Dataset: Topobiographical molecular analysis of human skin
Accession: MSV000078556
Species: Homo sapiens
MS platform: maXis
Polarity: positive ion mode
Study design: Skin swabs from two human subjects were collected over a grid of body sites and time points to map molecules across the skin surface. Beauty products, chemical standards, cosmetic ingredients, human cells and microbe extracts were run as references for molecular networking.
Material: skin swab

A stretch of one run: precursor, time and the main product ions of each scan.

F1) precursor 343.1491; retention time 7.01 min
105.0018 6
105.0324 71
106.0380 8
121.1016 5
151.1137 6
158.9955 6
162.0788 5
163.0744 100
164.0779 19
165.0810 6
167.1111 6
167.1420 5
171.0145 6
175.1484 6
201.1477 5
217.0810 5
242.2045 6
281.2802 5
301.1315 9
305.1677 7
307.2611 15
311.2960 5
313.1799 6
323.2020 4
327.2641 5
333.2000 6

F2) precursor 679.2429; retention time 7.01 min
141.1201 4
147.0815 3
191.1468 3
195.0999 4
243.1522 4
266.1673 3
285.1681 3
295.6880 4
309.1433 4
337.1032 42
338.1056 11
342.1874 4
365.1338 100
366.1357 15
367.1971 3
438.7353 4
489.3474 4
641.4775 3
663.4459 4
666.9736 8
667.4659 5
669.4116 4
675.9772 8
676.4788 7
676.9783 5
677.0274 4
677.3627 6
677.4206 7

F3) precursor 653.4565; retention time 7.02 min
109.1046 4
125.0950 8
133.0841 15
177.1099 8
198.8675 4
221.1540 4
239.1334 3
245.1416 4
277.2152 5
311.2534 5
313.2650 7
337.1034 100
338.1061 25
339.0759 5
339.1074 4
365.1313 17
367.1385 7
483.3696 9
484.3698 8
485.3010 4
623.4351 4
637.4330 6
644.9476 7
645.4534 5
649.3860 5
650.4542 4
651.4503 6
653.4622 98

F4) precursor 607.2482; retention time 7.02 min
105.0300 36
106.0342 11
109.1034 9
131.0834 6
135.0371 7
144.0305 7
149.0185 10
157.0985 7
163.0738 100
164.0797 16
165.0818 11
197.1274 7
221.1162 29
277.1740 7
289.1943 7
297.2182 7
365.1325 23
366.1477 13
395.3731 8
445.3670 14
446.3598 12
459.3737 7
593.9061 7
601.4106 9
603.7483 7
604.3908 7
605.3655 11
605.4133 9

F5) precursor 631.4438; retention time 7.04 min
102.0687 3
133.0829 4
137.1036 2
189.0146 3
243.0982 3
261.1080 33
262.1148 6
287.0918 5
321.2073 3
333.1900 2
337.1104 3
355.2829 3
409.1248 26
410.1278 11
411.1345 4
443.3525 3
451.3433 3
455.2799 2
507.1984 11
508.1996 6
509.1922 3
600.9196 3
622.9333 3
627.7690 2
628.4984 2
629.2345 100
629.3876 2
631.4486 39

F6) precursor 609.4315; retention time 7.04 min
105.0328 9
124.0787 3
133.0837 5
145.0992 5
163.0750 26
177.1076 4
221.1127 17
239.1728 3
267.1544 10
333.1816 6
365.1333 6
369.1307 7
370.1404 4
377.2135 6
393.3429 5
395.3669 55
396.3660 20
397.3758 4
411.3646 10
413.3756 3
421.2484 4
427.1819 4
428.1777 5
600.9236 14
601.4265 6
601.9285 6
607.4095 4
609.4348 100

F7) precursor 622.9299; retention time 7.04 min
105.0319 28
106.0364 7
133.0899 6
163.0746 100
164.0796 16
221.1153 34
222.1230 7
286.2775 8
295.1860 6
301.1802 5
307.1601 5
309.1682 7
321.2002 7
337.1000 10
365.1347 10
366.1379 9
369.1348 31
370.1358 5
395.3586 7
427.1705 6
429.3864 8
605.3816 6
607.2493 22
608.2567 16
619.9069 6
620.4073 8
621.3936 7
622.9296 15

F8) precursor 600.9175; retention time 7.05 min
133.0833 19
163.0762 28
191.0756 9
215.1902 10
221.1362 13
239.1264 16
243.0999 10
261.1100 63
302.1782 9
327.1962 9
327.7610 9
343.1505 14
365.1351 98
366.1372 22
395.3559 10
399.0806 9
415.8266 10
502.8087 21
503.3122 11
523.4257 9
561.3036 11
563.4253 11
592.3622 9
592.4108 9
597.3519 10
598.3878 22
599.3953 14
600.9238 100

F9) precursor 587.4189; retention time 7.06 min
100.0760 2
102.0647 5
105.0672 2
120.0757 2
124.0766 5
133.0857 7
134.0902 2
177.1145 2
207.1760 2
221.1397 3
286.2809 3
333.2986 2
358.9642 2
377.2112 3
411.3573 2
471.3264 2
483.7787 2
556.8928 3
578.9080 21
579.4082 16
579.9221 3
580.4111 2
581.3830 5
584.4639 2
585.3634 2
587.4240 100

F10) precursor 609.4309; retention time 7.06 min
102.0688 5
114.1041 5
123.1142 5
163.0724 12
175.0816 6
201.1142 5
211.1699 5
221.1137 13
228.1780 8
267.1534 11
272.1595 5
285.2611 5
327.3073 5
353.3153 7
365.1407 6
369.1302 12
395.3666 100
396.3688 32
397.3690 8
412.3690 8
429.3648 11
437.2630 6
447.3762 7
578.9128 13
601.4285 14
607.4067 8
607.8988 5
609.4371 84

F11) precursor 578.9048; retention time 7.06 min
111.1168 11
119.0843 6
133.0856 9
177.1126 6
199.1286 7
221.1376 13
233.0721 6
233.1215 6
261.1088 9
265.1438 6
267.1564 7
268.1109 7
295.6878 7
337.1061 20
338.1092 17
349.7917 6
365.1335 7
395.7316 6
399.1442 7
445.2397 10
472.2858 7
479.2633 7
480.8121 9
501.3017 11
570.9019 12
577.3675 14
577.3992 9
578.9109 100

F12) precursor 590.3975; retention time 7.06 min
133.0859 12
134.0897 5
179.1216 4
191.0482 4
240.1609 3
243.1464 3
251.1123 4
289.1554 5
295.6996 4
321.1718 4
327.7527 5
333.1969 5
337.1047 11
342.2064 4
377.2186 6
405.7544 3
472.7828 6
480.7982 7
578.9129 28
579.4139 18
579.9093 11
580.1498 4
581.3857 5
581.8929 5
587.4222 100
587.9263 89
588.4253 39
590.4010 58

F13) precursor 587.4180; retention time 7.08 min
124.0802 6
133.0883 8
139.0708 5
153.0913 5
185.1235 5
233.0783 5
245.1284 5
255.2042 5
256.2630 5
286.2844 4
289.2016 4
317.1795 4
380.2055 4
404.2767 5
411.3518 6
450.2798 4
480.8014 8
529.3696 5
557.3971 8
572.4247 5
578.9117 12
579.4086 8
579.9050 13
581.8860 9
584.4763 5
585.3456 8
585.4093 5
587.4222 100

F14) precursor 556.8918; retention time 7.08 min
102.0642 16
133.0860 21
136.1207 7
177.1076 18
198.2291 7
230.1554 13
239.1629 7
255.1554 8
261.0773 7
274.1740 8
276.1572 9
279.2172 7
295.2408 10
295.6902 8
305.7405 9
325.1963 9
327.7623 9
338.1180 9
372.2999 8
388.7937 9
393.7962 11
450.2723 14
535.3605 7
538.3714 9
548.3832 15
554.4340 9
555.3676 10
556.8970 100

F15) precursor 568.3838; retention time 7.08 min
133.0852 13
155.0984 9
177.1088 4
210.1167 5
251.1300 5
265.1620 5
276.1494 4
305.7451 4
309.1883 4
328.7698 5
339.7269 7
365.1358 7
366.1324 5
449.7905 4
458.7931 5
556.8986 27
557.3981 18
557.9029 5
558.3954 6
559.3759 6
559.8723 9
565.4101 85
565.7229 4
565.9104 100
565.9863 5
566.4119 31
566.6534 4
568.3905 53

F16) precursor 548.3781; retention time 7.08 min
95.0105 7
133.0838 21
171.1136 6
199.1233 17
221.1395 7
241.2455 7
243.1488 7
261.1126 8
265.1613 9
285.2793 11
286.2702 6
337.1028 23
374.2628 7
375.2060 6
377.2139 9
397.8942 7
439.2417 9
441.2675 7
464.2580 6
499.3029 6
537.3594 27
537.8637 25
538.3429 8
544.8972 11
545.3544 8
545.4005 6
545.8741 100
546.3779 79

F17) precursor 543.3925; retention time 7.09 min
102.0686 2
117.0924 1
131.0687 2
133.0839 7
177.1101 3
261.1159 1
265.1678 1
333.1848 1
337.1133 2
349.7761 2
371.2535 1
428.2505 1
436.7812 2
437.2691 1
507.3739 1
525.3906 1
526.3687 2
527.3818 1
534.8818 26
535.3861 14
535.8848 8
536.3802 2
537.0687 1
537.3603 5
537.8685 2
538.3631 1
540.4430 1
543.3979 100

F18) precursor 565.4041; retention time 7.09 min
97.0797 5
133.0854 9
134.0849 5
149.0948 6
161.0961 6
177.1107 9
251.1217 9
262.1122 5
269.1408 5
308.7281 6
325.1987 7
329.3181 6
334.7086 6
365.1379 11
371.2458 5
378.6565 5
380.0738 5
421.2365 7
534.8547 5
535.8868 14
556.8986 19
557.3961 18
557.9009 13
559.3711 7
562.4258 6
563.3389 7
563.3914 6
565.4111 100

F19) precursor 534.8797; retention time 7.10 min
133.0854 16
134.0871 9
177.1084 10
211.0689 7
221.1405 11
230.1525 8
275.1959 8
285.2746 16
289.1611 10
295.6886 8
331.2114 8
340.2271 8
372.2779 9
397.2323 10
428.2636 13
428.7617 11
436.7761 17
437.2810 11
453.6655 8
490.8606 9
519.3223 10
526.3771 17
526.8746 11
527.8649 8
532.3465 17
532.3615 13
533.3785 12
534.8840 100

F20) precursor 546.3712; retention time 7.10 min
124.0780 5
133.0860 19
144.0777 4
166.0867 4
177.1115 6
221.1333 6
265.1677 6
285.2714 4
303.1365 4
333.1938 7
334.1933 4
337.1065 6
338.1118 4
377.2139 6
436.7064 4
436.7752 6
527.3731 6
534.8847 32
535.3862 24
535.8892 17
536.3855 9
537.3602 23
537.8608 9
543.3207 5
543.3967 77
543.8998 100
544.4005 35
546.3761 72

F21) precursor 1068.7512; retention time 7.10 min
89.0604 5
117.0925 9
127.1148 5
131.0768 5
133.0863 5
143.0804 5
150.1064 5
164.8932 5
191.0978 5
203.1126 5
227.1252 5
311.2274 5
313.2826 5
315.0658 5
342.1624 5
345.0887 5
387.2039 5
425.2859 5
433.7863 5
535.3054 6
541.9406 5
569.2880 5
579.3770 5
621.1271 5
623.9447 5
764.3115 5
825.5284 5
1068.7651 100

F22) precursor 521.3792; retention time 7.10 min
89.0604 2
102.0683 4
124.0773 4
133.0856 8
163.0735 3
177.1082 4
221.1377 2
285.2811 2
286.2819 2
295.6897 3
333.1883 4
365.1306 2
377.2246 2
406.2465 3
413.2768 3
414.7480 5
415.2647 3
423.7661 2
504.3517 3
505.3607 3
512.8683 44
513.3701 28
513.8729 14
514.8572 3
515.3519 11
515.8454 8
519.3280 3
521.3834 100

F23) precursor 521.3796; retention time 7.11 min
102.0662 2
133.0848 6
177.1111 3
223.1386 2
285.2762 2
305.7470 2
328.2569 2
333.1910 3
349.7675 2
406.7460 4
414.7592 3
415.2623 2
417.2373 3
468.8473 3
491.3445 2
504.3638 3
504.8571 2
512.8707 60
513.3728 26
513.8736 10
514.3742 2
515.3469 13
515.8513 5
516.3449 2
516.8670 2
519.3196 2
519.3618 2
521.3843 100

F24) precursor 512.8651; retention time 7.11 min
102.0663 15
133.0875 27
177.1091 13
183.1017 8
186.0903 7
197.2219 8
199.1230 10
221.1381 12
265.1625 20
285.2785 8
327.7629 11
328.2605 8
329.3035 11
339.7172 9
349.7738 12
370.7131 8
371.7849 8
377.2073 8
406.2480 21
414.7613 18
415.2622 29
469.3361 8
479.3632 9
492.3476 7
504.3595 14
504.8559 19
505.3581 11
512.8715 100

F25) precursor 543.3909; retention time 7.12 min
91.0527 7
127.1461 6
133.0847 6
197.1313 6
210.1166 6
223.0565 6
227.1281 9
243.1492 6
246.1378 6
263.0887 6
337.1115 18
338.0994 6
383.7450 9
414.7610 7
512.8653 9
513.3712 9
523.3725 8
525.3751 8
526.3892 6
527.3875 9
534.8798 34
535.3844 15
535.8828 16
537.3676 12
540.8911 6
541.3916 9
541.4374 9
543.3942 100

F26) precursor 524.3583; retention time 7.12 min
117.0894 6
133.0838 26
177.1112 16
241.2522 8
285.2746 10
328.2593 6
349.7687 6
365.1328 7
366.1329 6
371.7830 8
394.3129 7
406.2485 6
414.7605 6
471.3258 6
509.3923 8
512.8704 63
513.3674 63
513.8721 34
514.3782 6
514.8686 6
515.3481 34
515.8491 15
516.3511 16
521.3824 89
521.8839 100
522.3862 36
522.4435 7
524.3648 80

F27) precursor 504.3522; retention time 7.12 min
133.0837 22
155.0941 8
166.0874 7
199.1230 12
210.1173 9
243.1431 13
243.1508 7
265.1422 9
283.1721 9
285.2747 9
330.2381 18
352.2494 10
395.2214 10
395.7246 8
406.2573 19
466.3633 9
481.2596 8
493.3325 54
493.8350 17
493.9106 10
494.3391 27
494.8329 10
497.8443 9
500.8772 8
501.3148 11
501.3731 20
501.8490 100
502.3491 77

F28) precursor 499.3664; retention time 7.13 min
102.0673 2
124.0792 2
133.0846 8
177.1117 4
199.1258 2
243.1502 2
254.1389 2
261.1100 4
276.1545 2
289.1702 2
295.6897 2
327.7628 2
329.3023 2
337.1026 2
371.7862 2
384.2312 6
392.7475 5
393.2487 3
482.3449 2
490.8587 64
491.3590 45
491.8620 11
492.3604 5
492.8623 2
493.3341 16
493.8346 8
494.3384 2
499.3706 100

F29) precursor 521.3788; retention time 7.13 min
102.0667 8
105.0326 8
133.0853 7
155.0942 8
177.1155 8
193.1590 7
207.1731 8
238.1562 7
261.1318 7
286.2809 8
293.1367 7
314.2720 7
321.2038 7
337.1072 10
365.1380 10
414.7591 9
417.7547 10
490.8607 27
500.3205 7
505.2868 7
510.8302 8
512.8722 66
513.3748 29
513.8717 16
515.3442 14
517.8732 7
519.3524 10
521.3847 100

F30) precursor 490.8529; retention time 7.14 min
107.0821 7
109.1006 7
133.0853 25
149.0583 7
155.0992 7
177.1100 12
194.0885 7
265.1593 13
285.2794 15
295.6953 12
327.7660 11
328.7589 9
329.3087 7
349.7684 9
351.2043 10
361.7230 10
384.2353 21
384.7355 9
392.7426 14
393.2459 9
395.2202 14
453.3456 8
468.8459 7
479.8040 9
482.3406 16
482.8391 13
487.8039 10
490.8586 100

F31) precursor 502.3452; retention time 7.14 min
102.0660 8
124.0789 8
133.0852 10
166.0901 9
177.1098 12
221.1357 11
276.1499 7
285.2748 6
317.6977 7
337.1021 7
371.7866 6
377.2144 7
384.2319 10
384.7175 7
392.7461 10
395.2244 10
482.3434 6
490.8571 100
491.3586 63
491.8587 45
492.3596 10
493.3326 52
493.8361 23
494.3358 13
499.3690 96
499.8723 73
500.3712 35
502.3493 60

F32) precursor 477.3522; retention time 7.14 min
133.0838 13
177.1123 8
221.1360 3
254.1404 4
297.0746 3
317.7022 3
329.3046 4
330.2362 3
362.2227 4
370.7383 3
371.2383 4
371.7838 4
373.2090 6
399.2676 3
415.8146 4
441.3217 5
442.3243 3
460.3302 5
460.8414 4
461.3425 3
468.8436 100
469.3462 69
469.8481 28
470.3472 5
471.3207 23
471.8227 11
472.3138 4
477.3563 66

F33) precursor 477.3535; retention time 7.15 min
102.0670 7
117.0888 4
124.0787 6
133.0837 8
134.0916 3
177.1108 7
199.1249 3
241.2527 3
243.1539 4
261.1131 3
305.7494 4
362.2188 11
362.7273 5
370.7345 8
371.2293 6
373.2048 4
460.3335 4
460.8327 6
461.3192 4
468.8443 100
469.3455 70
469.8430 15
470.3467 8
470.8461 5
471.3224 27
471.8240 19
472.3287 6
477.3559 62

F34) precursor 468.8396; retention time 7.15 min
133.0867 19
177.1115 38
179.1056 11
199.1250 17
221.1384 25
241.2509 12
261.1098 16
265.1625 21
267.1578 12
285.2736 13
286.2759 12
287.1767 10
307.2623 11
317.7035 11
330.2383 11
330.7407 10
362.2197 40
362.7176 23
370.7371 37
371.2354 14
405.3444 11
433.3274 15
448.3239 15
459.3059 14
460.3289 36
460.8322 12
467.3156 11
468.8420 100

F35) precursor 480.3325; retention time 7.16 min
133.0845 15
177.1097 25
197.2263 9
198.2302 12
221.1375 13
254.1411 9
276.1560 10
285.2763 11
297.2355 8
330.2339 10
333.1967 7
362.2228 11
371.2366 10
373.2154 10
375.2014 8
460.3317 13
468.8443 100
469.3468 96
469.8484 34
470.3478 26
471.3199 49
471.8248 34
472.3267 19
472.8190 12
477.3573 98
477.8593 65
478.3573 34
480.3344 69

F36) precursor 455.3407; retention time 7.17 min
133.0854 10
135.1158 4
175.1474 4
230.1553 5
241.2476 4
243.1499 6
245.2246 12
265.1605 5
325.2913 6
326.2902 6
327.7503 5
340.2073 12
348.7224 12
349.2214 4
349.7690 5
351.1976 9
409.3439 6
435.2803 5
438.3193 9
438.8236 5
446.7596 4
446.8306 100
447.3318 73
447.8322 14
449.3086 39
449.8090 18
450.3120 9
455.3439 56

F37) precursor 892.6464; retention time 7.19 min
105.0674 3
129.0688 3
133.0831 3
143.1043 3
147.0805 3
165.1232 3
199.0924 4
210.1285 3
221.1429 5
233.1969 3
261.1078 3
261.2672 3
276.1960 3
287.1567 3
310.1939 3
311.2032 3
311.2803 4
483.2417 3
537.3318 3
580.0693 3
617.5504 4
678.3701 3
680.4205 3
875.6319 14
876.6395 6
877.6282 4
890.6997 3
892.6571 100

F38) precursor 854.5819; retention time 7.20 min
95.0862 3
97.0974 2
117.0926 3
118.0713 3
125.0611 3
133.1015 2
151.1142 3
161.0886 3
205.1182 3
209.1182 3
225.1510 3
340.2604 3
411.2830 4
443.3587 3
551.4240 3
581.2814 3
647.3882 3
653.3000 3
715.4369 4
734.4775 3
801.5237 3
833.6167 4
834.6049 3
835.6017 4
850.6382 31
851.6412 13
852.6464 9
854.5906 100

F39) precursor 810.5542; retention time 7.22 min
123.0760 4
125.0609 3
130.0727 3
151.0480 3
155.0620 3
163.1109 3
203.1482 3
207.1646 4
233.1268 3
307.2613 4
330.3076 3
337.1020 3
365.1367 6
459.3361 4
481.2632 3
483.3418 8
487.4326 4
499.3526 3
585.0158 3
742.4562 3
788.5473 3
790.5770 4
806.6086 32
807.4457 5
807.5154 4
807.6158 21
808.6171 5
810.5635 100

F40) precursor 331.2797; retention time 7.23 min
95.0819 5
103.0774 6
105.0324 33
106.0332 9
109.0970 4
124.1132 4
127.1460 4
149.0589 100
149.0993 6
150.0626 20
153.0925 5
229.2120 5
233.2267 4
239.2330 7
257.2495 4
275.2576 5
277.2303 5
287.0245 7
313.0956 4
313.2678 22
314.2726 4
322.2233 5

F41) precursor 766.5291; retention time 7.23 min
106.0701 2
175.0314 2
175.8714 2
193.1099 2
211.1205 2
304.1233 2
307.2517 3
308.2632 2
315.1216 2
329.3090 3
365.1364 2
409.2643 2
417.2586 2
449.3008 2
450.2748 2
450.3105 2
455.2752 2
485.7654 2
621.0516 2
729.4811 2
745.5496 3
745.5649 3
746.5533 2
762.5784 11
763.5824 12
764.4725 3
764.5825 3
766.5356 100

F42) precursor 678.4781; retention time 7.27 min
109.0227 2
109.0995 2
134.0832 2
149.0617 2
163.0754 2
223.2022 2
227.1661 2
238.2270 2
244.1738 2
282.2419 2
337.1035 31
338.1058 15
343.1527 2
353.2094 2
365.1350 68
366.1378 17
367.1389 2
369.2313 2
415.3487 2
481.2460 2
658.5035 4
660.4497 3
670.5985 2
674.5303 9
675.5370 6
676.4289 2
676.5441 5
678.4830 100

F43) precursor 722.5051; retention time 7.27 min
123.0812 8
125.0588 9
127.0745 8
131.0860 8
134.0894 10
168.1102 9
187.1416 8
195.1037 8
199.1287 11
227.1192 9
245.2218 8
253.1777 9
261.1073 9
267.1711 9
279.1774 10
279.2372 8
327.2166 8
337.1031 14
363.2411 15
381.1125 14
396.2502 9
533.3431 9
560.4801 8
718.5570 22
719.4694 22
719.5586 30
719.6221 9
722.5084 100

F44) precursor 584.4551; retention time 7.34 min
107.0470 11
133.0853 28
177.1118 21
192.1076 11
213.1622 11
221.1351 19
222.1458 13
265.1634 21
269.2025 12
283.1409 13
285.2752 11
295.1939 18
300.1253 11
309.1862 24
314.1838 13
321.1182 12
325.2570 12
329.3032 18
373.2862 11
428.8065 11
523.4152 14
533.2599 11
560.3384 13
566.4095 12
567.4467 100
568.4473 33
569.4541 15
570.4496 12

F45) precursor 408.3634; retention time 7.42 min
89.0566 10
121.1031 10
125.0943 9
126.1036 9
133.0623 10
133.0871 20
151.0888 10
156.1011 9
175.0158 8
177.1143 15
177.1607 12
178.1199 9
187.1061 10
188.1001 9
189.0419 8
195.1226 57
231.2092 9
241.2278 10
247.1933 13
275.2283 10
285.2786 15
295.0905 9
323.2238 9
365.1389 9
391.3395 100
392.3474 30
393.3438 10
394.3131 9

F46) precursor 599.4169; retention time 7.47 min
108.0883 9
133.0838 17
140.1536 10
141.1164 9
155.1029 9
210.1252 9
224.1386 9
239.1298 8
240.0900 11
256.1757 9
257.1759 8
261.1094 22
283.1495 11
309.2783 100
310.2849 25
337.0975 10
359.2127 9
365.1357 79
366.1397 12
405.7449 9
427.3719 10
563.2648 9
565.4571 10
571.3671 9
580.3986 10
591.4148 20
591.8991 14
594.8131 11

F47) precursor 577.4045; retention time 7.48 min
133.0841 11
135.1151 8
139.1433 4
175.1499 4
203.1322 4
209.7536 4
241.1631 4
250.1181 4
261.1099 10
309.2775 63
310.2809 22
311.2848 5
337.1019 26
338.1070 17
365.1334 17
366.1377 7
494.2817 4
539.3870 5
540.4830 4
556.8189 4
568.8922 17
569.3995 12
569.8948 7
571.3725 8
575.3629 6
575.4081 7
575.4686 5
577.4101 100

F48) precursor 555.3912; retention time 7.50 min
102.0642 5
119.0820 4
121.1051 5
133.0840 11
167.1077 5
181.0958 5
199.1339 4
211.1326 4
227.1261 4
274.1735 4
282.2514 4
283.1607 5
309.0490 5
309.1910 4
309.2766 55
310.2796 21
311.2838 6
314.2751 11
414.7687 4
436.9964 4
481.2712 6
537.3864 6
546.8821 39
547.3841 17
549.3547 9
549.8629 11
553.3760 5
555.3957 100

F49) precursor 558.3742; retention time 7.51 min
105.0665 8
109.0993 13
137.0964 8
177.1657 9
187.1167 9
230.1520 8
309.2761 100
309.3217 8
310.2809 34
311.2733 13
313.2683 10
321.2497 8
328.1639 8
339.6985 9
353.2162 8
383.7525 10
407.1233 8
423.2825 9
546.8758 19
547.3853 29
547.8887 13
548.3826 8
549.3623 17
549.8707 14
555.3959 53
555.8963 83
556.4069 30
558.3809 27

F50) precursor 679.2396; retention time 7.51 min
133.0850 3
145.1063 3
151.0746 3
197.1218 4
203.1944 4
207.1728 3
233.0870 3
237.1397 3
252.1406 3
252.2701 4
293.2230 4
297.1633 3
337.1026 68
338.1063 8
361.2428 3
365.1343 100
366.1373 37
367.1302 6
368.0343 3
371.2489 3
386.2140 3
438.3607 3
492.3560 3
669.4547 4
676.2570 4
676.4449 4
677.3793 4
677.4388 5

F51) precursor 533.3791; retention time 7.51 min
122.1014 7
125.1030 7
133.0842 9
135.1158 7
149.1294 8
167.1420 8
233.0657 7
233.1143 7
234.1140 7
295.7017 8
307.1436 7
309.2772 89
310.2812 24
323.2948 7
336.2920 7
359.2359 8
418.8886 9
437.2333 11
494.5289 10
513.4193 9
524.8727 33
525.3677 28
525.8726 11
527.3472 10
528.8519 9
531.3251 9
531.3605 16
533.3834 100
